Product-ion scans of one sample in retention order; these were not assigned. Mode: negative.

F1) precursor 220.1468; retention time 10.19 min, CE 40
m/e: 55.036, 55.039, 55.047, 78.959, 148.053, 205.124, 205.145, 220.147
Relative intensity: 1, 1, 1, 7, 6, 27, 2, 100

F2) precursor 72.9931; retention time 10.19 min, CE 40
m/e: 72.993, 73.029
Relative intensity: 15, 100

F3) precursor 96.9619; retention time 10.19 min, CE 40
m/e: 78.959
Relative intensity: 100

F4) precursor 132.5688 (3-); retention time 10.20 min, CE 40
m/e: 71.014, 72.993, 89.024, 115.004
Relative intensity: 42, 10, 8, 100

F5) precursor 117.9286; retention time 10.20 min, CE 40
m/e: 100.926, 117.929
Relative intensity: 23, 100

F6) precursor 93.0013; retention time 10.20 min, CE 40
m/e: 65.040, 73.011, 74.991, 76.988, 93.001
Relative intensity: 29, 39, 100, 60, 41

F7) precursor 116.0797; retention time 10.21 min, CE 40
m/e: 72.017, 99.926, 116.080
Relative intensity: 4, 100, 5

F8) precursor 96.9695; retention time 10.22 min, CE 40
m/e: 78.959, 96.969
Relative intensity: 100, 17

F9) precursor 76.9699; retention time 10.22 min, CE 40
m/e: 59.967, 59.985, 61.964, 76.970
Relative intensity: 2, 3, 1, 100

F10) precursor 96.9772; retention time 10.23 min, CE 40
m/e: 78.959
Relative intensity: 100

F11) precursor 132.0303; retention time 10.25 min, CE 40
m/e: 71.014, 72.993, 89.024, 115.004
Relative intensity: 45, 11, 6, 100

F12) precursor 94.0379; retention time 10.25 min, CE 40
m/e: 66.035, 76.970, 94.038
Relative intensity: 10, 84, 100

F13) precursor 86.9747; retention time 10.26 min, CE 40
m/e: 78.959
Relative intensity: 100

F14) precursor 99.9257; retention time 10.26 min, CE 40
m/e: 58.030, 99.926
Relative intensity: 11, 100

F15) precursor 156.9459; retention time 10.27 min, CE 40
m/e: 78.959, 156.946
Relative intensity: 100, 86

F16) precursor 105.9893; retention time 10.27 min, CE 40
m/e: 59.996, 78.959, 105.989
Relative intensity: 100, 22, 13

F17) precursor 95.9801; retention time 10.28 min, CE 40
m/e: 77.970, 78.959, 95.980
Relative intensity: 31, 100, 13

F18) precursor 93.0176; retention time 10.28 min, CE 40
m/e: 65.040, 73.011, 74.991, 76.988
Relative intensity: 24, 43, 100, 61

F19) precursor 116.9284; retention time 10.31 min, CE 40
m/e: 78.959, 101.924, 101.930, 102.923
Relative intensity: 64, 100, 17, 14

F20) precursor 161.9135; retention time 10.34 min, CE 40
m/e: 115.921, 161.913
Relative intensity: 100, 18

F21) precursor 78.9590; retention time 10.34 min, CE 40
m/e: 78.959
Relative intensity: 100

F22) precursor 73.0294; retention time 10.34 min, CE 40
m/e: 72.993, 73.029
Relative intensity: 3, 100

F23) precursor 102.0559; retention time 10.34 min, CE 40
m/e: 73.029, 84.045, 102.056
Relative intensity: 25, 4, 100

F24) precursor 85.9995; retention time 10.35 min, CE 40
m/e: 61.914, 86.000
Relative intensity: 2, 100

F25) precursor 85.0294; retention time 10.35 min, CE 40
m/e: 67.395, 85.029
Relative intensity: 5, 100

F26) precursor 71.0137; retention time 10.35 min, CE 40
m/e: 66.560, 71.014
Relative intensity: 5, 100

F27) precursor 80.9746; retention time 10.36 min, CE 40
m/e: 62.964, 78.959, 80.975
Relative intensity: 5, 97, 100

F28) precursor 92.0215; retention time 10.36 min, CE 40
m/e: 60.967, 74.991, 75.990, 75.994, 92.021
Relative intensity: 7, 29, 100, 17, 16

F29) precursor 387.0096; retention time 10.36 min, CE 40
m/e: 51.061, 78.959, 96.970, 117.876, 194.901, 229.991, 289.034, 304.263, 304.691, 311.898
Relative intensity: 10, 95, 100, 12, 13, 27, 35, 17, 12, 11

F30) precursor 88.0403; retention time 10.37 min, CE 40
m/e: 68.897, 88.040
Relative intensity: 3, 100

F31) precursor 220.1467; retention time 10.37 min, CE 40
m/e: 78.959, 134.028, 148.053, 202.850, 205.123, 220.147
Relative intensity: 4, 2, 5, 1, 29, 100

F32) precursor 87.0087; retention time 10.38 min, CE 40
m/e: 78.959, 87.009
Relative intensity: 100, 11

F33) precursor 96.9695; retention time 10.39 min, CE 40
m/e: 78.959, 96.970
Relative intensity: 100, 18

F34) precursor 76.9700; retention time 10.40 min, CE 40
m/e: 59.967, 59.985, 61.964, 76.970
Relative intensity: 2, 2, 1, 100

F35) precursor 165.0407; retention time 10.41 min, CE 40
m/e: 74.991, 79.957, 91.022, 121.029, 149.009, 165.041
Relative intensity: 8, 8, 5, 26, 100, 23

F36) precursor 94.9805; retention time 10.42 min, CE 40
m/e: 78.959
Relative intensity: 100

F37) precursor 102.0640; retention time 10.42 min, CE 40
m/e: 54.964, 61.988, 69.994, 73.029, 90.888, 102.064
Relative intensity: 7, 13, 8, 67, 10, 100

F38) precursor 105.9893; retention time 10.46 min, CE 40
m/e: 59.996, 78.959, 105.989
Relative intensity: 100, 19, 13

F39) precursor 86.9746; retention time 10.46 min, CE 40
m/e: 78.959
Relative intensity: 100

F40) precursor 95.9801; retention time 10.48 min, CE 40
m/e: 77.969, 78.959, 95.980
Relative intensity: 73, 100, 28

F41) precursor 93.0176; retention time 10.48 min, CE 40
m/e: 65.040, 73.011, 74.991, 76.988
Relative intensity: 25, 48, 100, 57

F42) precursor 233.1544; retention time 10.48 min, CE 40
m/e: 78.959, 83.050, 96.970, 100.934, 115.920, 116.929, 186.823, 233.155
Relative intensity: 7, 1, 8, 5, 5, 2, 2, 100

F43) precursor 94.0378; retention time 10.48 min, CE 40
m/e: 66.035, 75.990, 76.970, 94.038
Relative intensity: 8, 3, 63, 100

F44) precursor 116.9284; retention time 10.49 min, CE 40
m/e: 100.926
Relative intensity: 100

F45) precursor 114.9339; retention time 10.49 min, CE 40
m/e: 71.014, 71.050, 84.947, 97.931, 114.934
Relative intensity: 5, 13, 2, 23, 100

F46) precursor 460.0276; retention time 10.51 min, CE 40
m/e: 58.052, 78.959, 96.969, 98.937, 100.923, 194.900, 253.941, 354.071, 362.050, 367.003
Relative intensity: 14, 100, 18, 14, 14, 47, 15, 15, 46, 17

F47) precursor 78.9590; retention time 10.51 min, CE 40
m/e: 78.919, 78.959
Relative intensity: 1, 100

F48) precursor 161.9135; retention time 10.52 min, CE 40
m/e: 115.921, 161.914
Relative intensity: 100, 15

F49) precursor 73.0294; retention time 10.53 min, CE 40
m/e: 71.014, 73.029
Relative intensity: 1, 100

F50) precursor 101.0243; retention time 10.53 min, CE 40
m/e: 57.034, 101.024
Relative intensity: 60, 100

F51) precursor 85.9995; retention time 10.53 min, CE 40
m/e: 81.159, 86.000
Relative intensity: 2, 100

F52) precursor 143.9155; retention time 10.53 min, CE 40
m/e: 99.926, 143.916
Relative intensity: 100, 13

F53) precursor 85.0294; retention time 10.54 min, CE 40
m/e: 57.034, 85.029
Relative intensity: 11, 100

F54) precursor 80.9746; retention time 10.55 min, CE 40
m/e: 62.964, 78.959, 80.975
Relative intensity: 5, 100, 98

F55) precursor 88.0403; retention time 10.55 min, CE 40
m/e: 53.261, 54.262, 57.778, 88.040
Relative intensity: 3, 3, 3, 100

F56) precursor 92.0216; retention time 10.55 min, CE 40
m/e: 59.967, 60.967, 74.991, 75.990, 75.994, 92.022
Relative intensity: 4, 7, 35, 100, 20, 17

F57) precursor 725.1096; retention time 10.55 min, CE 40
m/e: 78.959, 96.970, 150.042, 211.001, 362.051
Relative intensity: 100, 8, 5, 10, 61

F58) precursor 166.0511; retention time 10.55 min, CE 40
m/e: 68.996, 79.957, 80.965, 136.053, 150.009, 166.054
Relative intensity: 11, 52, 4, 3, 5, 100

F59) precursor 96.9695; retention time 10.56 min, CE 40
m/e: 78.959, 96.970
Relative intensity: 100, 19

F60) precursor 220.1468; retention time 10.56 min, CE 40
m/e: 55.036, 55.044, 55.047, 78.959, 119.834, 148.053, 205.123, 220.147
Relative intensity: 1, 1, 2, 2, 1, 5, 24, 100

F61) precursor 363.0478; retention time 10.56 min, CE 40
m/e: 78.959, 96.970, 211.002
Relative intensity: 100, 10, 5

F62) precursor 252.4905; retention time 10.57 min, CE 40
m/e: 78.959, 79.957, 111.065, 134.047, 142.167, 158.926, 177.121, 234.924
Relative intensity: 100, 9, 6, 14, 6, 12, 6, 27

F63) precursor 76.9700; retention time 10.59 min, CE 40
m/e: 59.967, 59.985, 61.964, 76.970
Relative intensity: 2, 2, 1, 100

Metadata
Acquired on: Thermo Q Exactive HF-X Orbitrap
Method: data-dependent MS/MS, negative mode
Run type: pooled QC
Sample: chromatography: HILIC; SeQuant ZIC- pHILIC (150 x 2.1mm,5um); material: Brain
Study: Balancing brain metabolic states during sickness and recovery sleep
